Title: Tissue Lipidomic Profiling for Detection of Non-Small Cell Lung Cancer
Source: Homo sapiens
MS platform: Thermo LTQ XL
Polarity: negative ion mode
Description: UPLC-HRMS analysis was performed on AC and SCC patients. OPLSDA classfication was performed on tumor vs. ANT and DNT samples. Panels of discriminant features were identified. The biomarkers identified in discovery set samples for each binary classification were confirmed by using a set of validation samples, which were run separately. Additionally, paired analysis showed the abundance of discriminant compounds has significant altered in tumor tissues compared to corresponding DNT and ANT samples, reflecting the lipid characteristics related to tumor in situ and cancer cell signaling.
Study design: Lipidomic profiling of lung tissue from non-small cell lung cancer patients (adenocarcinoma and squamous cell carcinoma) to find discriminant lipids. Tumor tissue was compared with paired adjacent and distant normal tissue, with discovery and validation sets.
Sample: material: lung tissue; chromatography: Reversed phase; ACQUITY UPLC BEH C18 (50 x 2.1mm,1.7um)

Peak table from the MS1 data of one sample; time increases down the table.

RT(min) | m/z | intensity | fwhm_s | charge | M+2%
4.31 | 861.4886 | 7.3e4 | 8 | - | -
4.31 | 179.0448 | 4.6e4 | 41 | - | -
4.31 | 919.4417 | 3.7e4 | 17 | - | -
4.33 | 728.8930 | 3.6e5 | 16 | 2 | -
4.33 | 1040.6355 | 9.8e4 | 15 | 1 | -
4.33 | 759.5072 | 5.4e4 | 9 | - | -
4.33 | 760.5531 | 3.8e4 | 6 | - | -
4.33 | 172.0966 | 3.8e4 | 6 | - | -
4.33 | 219.0146 | 2.6e4 | 11 | - | -
4.35 | 311.2220 | 4.1e4 | 6 | - | -
4.35 | 516.4175 | 3.7e4 | 6 | - | -
4.35 | 311.0005 | 3.6e4 | 14 | - | -
4.35 | 808.5051 | 3.1e4 | 12 | - | -
4.35 | 139.9974 | 3.0e4 | 15 | - | -
4.37 | 133.0126 | 4.6e5 | 24 | - | -
4.37 | 458.4210 | 5.3e4 | 49 | - | -
4.37 | 140.0239 | 4.8e4 | 48 | - | -
4.37 | 144.0551 | 3.9e4 | 6 | - | -
4.37 | 127.9722 | 2.7e4 | 13 | - | -
4.37 | 170.0345 | 2.5e4 | 15 | - | -
4.39 | 717.4701 | 5.4e5 | 24 | 1 | -
4.39 | 526.4462 | 2.9e5 | 11 | 1 | -
4.39 | 757.5015 | 2.3e5 | 23 | 1 | -
4.39 | 714.5068 | 1.4e5 | 9 | 1 | -
4.39 | 594.4337 | 9.8e4 | 8 | 1 | -
4.39 | 1066.1605 | 9.2e4 | 8 | 2 | -
4.39 | 699.4773 | 7.1e4 | 28 | - | -
4.39 | 179.8846 | 6.0e4 | 12 | - | -
4.39 | 126.0010 | 4.3e4 | 34 | - | -
4.39 | 130.0858 | 3.7e4 | 13 | - | -
4.39 | 468.1349 | 3.3e4 | 20 | - | -
4.39 | 206.0195 | 2.8e4 | 15 | - | -
4.39 | 166.0142 | 2.7e4 | 12 | - | -
4.41 | 659.5110 | 5.4e5 | 11 | 1 | 11
4.41 | 787.5210 | 2.7e5 | 12 | 1 | 21
4.41 | 604.4610 | 1.5e5 | 15 | 1 | -
4.41 | 709.5048 | 1.1e5 | 15 | 1 | 39
4.41 | 764.5234 | 1.1e5 | 14 | - | -
4.41 | 781.5003 | 7.0e4 | 22 | - | -
4.41 | 204.8807 | 3.2e4 | 14 | - | -
